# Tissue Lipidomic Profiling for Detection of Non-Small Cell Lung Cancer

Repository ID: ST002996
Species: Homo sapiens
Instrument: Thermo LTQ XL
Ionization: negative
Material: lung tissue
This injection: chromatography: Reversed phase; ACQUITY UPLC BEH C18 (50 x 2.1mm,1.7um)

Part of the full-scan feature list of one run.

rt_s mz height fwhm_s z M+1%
124 516.344 8.1e4 11 - -
124 384.257 8.0e4 13 - -
124 802.489 8.0e4 10 - -
124 500.277 7.4e4 13 - -
124 846.511 7.1e4 19 - -
124 590.381 7.1e4 3 - -
124 634.407 6.7e4 7 - -
124 845.501 6.0e4 7 - -
124 194.019 5.9e4 28 - -
124 127.997 5.7e4 13 - -
124 182.018 5.4e4 15 - -
124 267.072 4.0e4 15 - -
125 435.347 4.2e5 10 1 30
125 507.313 3.6e5 9 1 32
125 479.373 2.2e5 9 1 38
125 511.399 2.0e5 9 1 34
125 515.350 1.9e5 9 - -
125 495.368 1.9e5 17 1 42
125 367.263 1.8e5 17 1 39
125 439.342 1.7e5 12 - -
125 810.492 1.7e5 12 1 47
125 644.429 1.7e5 8 - -
125 541.373 1.5e5 13 - -
125 792.481 1.3e5 7 1 42
125 409.332 1.3e5 9 - -
125 353.269 1.3e5 12 - -
125 525.378 1.1e5 9 - -
125 834.549 1.0e5 25 - -
125 362.282 8.7e4 10 - -
125 826.488 8.1e4 12 - -
125 449.293 7.9e4 12 - -
125 419.316 7.1e4 9 - -
125 607.457 6.8e4 7 - -
125 340.203 6.1e4 13 - -
125 351.290 6.0e4 6 - -
125 127.002 5.9e4 39 - -
125 159.009 5.9e4 10 - -
125 427.114 5.7e4 6 - -
125 800.471 5.0e4 9 - -
126 519.404 4.3e5 9 1 37
126 355.321 3.8e5 10 1 33
126 465.357 3.6e5 14 1 34
126 436.282 3.4e5 12 - -
126 411.347 3.1e5 10 1 27
126 369.300 2.3e5 12 1 23
126 517.333 1.8e5 7 1 40
126 329.248 1.7e5 9 - -
126 592.398 1.6e5 7 - -
126 931.591 1.6e5 9 1 52
126 828.501 1.4e5 12 - -
126 419.256 1.3e5 10 - -
126 475.327 1.2e5 8 - -
126 489.358 1.1e5 12 - -
126 369.337 1.0e5 8 - -
126 602.427 1.0e5 9 - -
126 221.154 1.0e5 14 - -
126 830.517 1.0e5 10 - -
126 784.476 8.7e4 12 - -
126 453.358 8.4e4 10 - -
126 407.353 7.2e4 7 - -
126 670.408 7.1e4 10 - -
126 842.476 7.1e4 21 - -
126 439.379 7.1e4 7 - -
126 490.361 6.0e4 7 - -
126 564.371 6.0e4 10 - -
126 125.023 4.0e4 20 - -
127 575.467 4.8e5 10 1 40
127 537.415 4.2e5 10 1 36
127 509.329 2.6e5 6 - -
127 463.342 2.0e5 9 - -
127 565.446 1.9e5 9 1 43
127 165.039 1.9e5 15 - -
127 812.507 1.8e5 12 1 49
127 770.495 1.8e5 13 1 45
127 567.353 1.7e5 9 - -
127 589.446 1.7e5 9 1 43
127 535.399 1.3e5 15 - -
127 110.984 1.2e5 14 - -
127 533.384 1.1e5 8 - -
127 437.306 1.0e5 13 - -
127 163.024 1.0e5 21 - -
127 147.001 8.3e4 32 - -
127 437.326 8.0e4 12 - -
127 471.347 7.7e4 17 - -
127 176.055 7.6e4 12 - -
127 495.405 6.8e4 17 - -
127 301.165 5.1e4 5 - -
127 166.024 5.0e4 23 - -
129 743.364 5.1e5 6 1 53
129 383.316 4.9e5 8 1 24
129 573.451 4.2e5 9 1 37
129 517.389 3.5e5 16 1 41
129 242.175 3.3e5 10 - -
129 124.006 2.8e5 9 - -
129 478.329 2.3e5 9 1 34
129 367.284 2.2e5 13 - -
129 521.421 2.1e5 12 1 39
129 325.184 2.1e5 19 - -
129 217.047 2.0e5 16 - -
129 236.104 1.9e5 19 - -
